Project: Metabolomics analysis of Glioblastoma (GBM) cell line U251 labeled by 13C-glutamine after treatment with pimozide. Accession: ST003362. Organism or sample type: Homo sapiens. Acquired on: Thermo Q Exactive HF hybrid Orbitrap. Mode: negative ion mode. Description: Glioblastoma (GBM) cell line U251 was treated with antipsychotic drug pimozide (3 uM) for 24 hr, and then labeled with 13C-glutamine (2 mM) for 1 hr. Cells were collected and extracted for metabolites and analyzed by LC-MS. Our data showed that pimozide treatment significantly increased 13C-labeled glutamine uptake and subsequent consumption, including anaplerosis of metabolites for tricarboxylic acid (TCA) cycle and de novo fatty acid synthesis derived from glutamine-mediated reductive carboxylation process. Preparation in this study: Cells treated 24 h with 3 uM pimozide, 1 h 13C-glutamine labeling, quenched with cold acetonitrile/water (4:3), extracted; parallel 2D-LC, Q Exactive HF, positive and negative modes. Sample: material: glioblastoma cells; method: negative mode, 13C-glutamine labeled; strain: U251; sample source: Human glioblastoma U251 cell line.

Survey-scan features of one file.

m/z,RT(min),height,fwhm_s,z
427.031,7.26,2.2e6,2,-
315.080,7.26,7.7e6,2,1
337.062,7.26,6.9e6,2,-
228.049,7.26,3.0e6,3,-
146.046,7.27,1.2e8,3,1
214.033,7.27,2.5e7,3,1
128.035,7.27,8.4e6,3,-
102.056,7.27,7.6e6,3,-
168.028,7.27,1.6e7,3,1
359.044,7.27,4.9e6,2,-
250.030,7.27,2.7e6,3,1
251.989,7.27,2.6e6,3,1
171.006,7.34,2.4e6,3,-
214.048,7.35,1.8e6,3,1
320.062,7.38,4.0e6,2,1
342.044,7.38,2.5e6,2,1
132.030,7.43,4.3e6,3,1
210.028,7.51,7.2e6,3,1
232.010,7.51,5.9e6,3,1
299.997,7.51,2.1e6,3,1
606.073,7.63,5.4e6,3,1
166.975,7.63,2.4e6,3,1
628.056,7.63,2.0e6,3,1
147.012,7.64,1.8e6,17,-
172.958,7.69,1.9e6,14,-
133.014,7.70,1.1e7,1,1
232.944,7.70,1.7e6,3,-
191.020,7.70,3.4e7,1,1
138.985,7.70,1.4e6,1,-
166.975,7.71,7.7e6,2,1
164.957,7.71,1.7e7,7,1
284.915,7.71,2.9e6,6,-
178.973,7.71,2.7e6,7,-
275.124,7.71,2.4e6,3,1
264.951,7.71,1.6e6,2,-
180.931,7.71,1.4e6,7,-
336.887,7.73,4.2e6,5,-
434.864,7.73,3.3e6,4,-
232.902,7.73,2.9e6,5,-
174.947,7.73,5.0e6,5,-
96.970,7.74,2.4e8,4,1
194.946,7.74,1.2e8,3,1
216.928,7.74,2.6e7,4,-
292.923,7.74,2.6e7,3,-
78.959,7.74,2.5e7,4,-
314.905,7.74,2.0e7,3,1
412.882,7.74,1.5e7,3,1
198.918,7.74,6.0e6,4,-
254.913,7.74,3.9e6,4,-
532.840,7.74,2.5e6,3,-
390.900,7.74,1.7e6,2,-
176.936,7.74,6.5e7,3,-
510.858,7.74,2.9e6,2,-
158.925,7.74,2.5e6,3,-
330.879,7.74,2.4e6,4,-
428.856,7.74,1.8e6,3,-
334.879,7.74,1.4e6,3,-
142.975,7.74,2.9e6,6,-
565.047,7.75,3.0e6,3,-
184.986,7.78,7.3e6,4,1
191.020,7.79,4.0e7,2,1
111.009,7.79,1.4e6,2,1
133.014,7.80,1.2e7,1,1
134.865,7.80,1.4e6,3,-
172.958,7.83,2.1e6,54,-
206.967,7.84,1.4e6,6,-
221.060,7.88,2.2e6,3,1
275.017,7.98,1.6e6,5,-
96.960,8.05,6.3e6,4,-
140.986,8.30,2.0e6,287,-
338.988,8.39,2.7e6,6,-
145.098,8.60,4.9e6,4,-
155.065,8.71,1.6e6,5,-
154.062,8.72,2.5e7,5,-
173.104,8.76,6.4e6,4,-
191.020,9.13,4.3e6,1,1
324.037,9.13,2.5e6,1,2
316.039,9.13,2.2e6,1,2
226.985,9.13,2.6e6,5,-
302.066,9.13,3.0e6,2,1
312.094,9.13,1.6e6,2,1
316.531,9.15,1.6e6,2,2
292.070,9.35,1.7e6,3,1
172.958,9.39,1.6e6,10,-
164.072,9.40,2.5e7,5,1
131.035,9.53,1.3e6,7,1
218.103,10.11,6.5e7,4,1
437.213,10.11,3.1e7,3,1
330.101,10.11,3.8e6,5,1
348.111,10.11,2.0e6,5,1
254.080,10.11,1.9e6,6,-
203.082,10.83,5.1e6,5,-
149.008,10.84,1.8e7,147,-
169.014,10.84,5.1e6,137,-
209.045,10.84,2.2e6,182,1
228.980,10.84,1.6e6,93,-
171.009,10.90,4.4e6,126,-
190.054,11.17,3.7e6,5,1
129.056,11.27,1.8e7,12,-
188.972,11.68,2.0e6,65,-
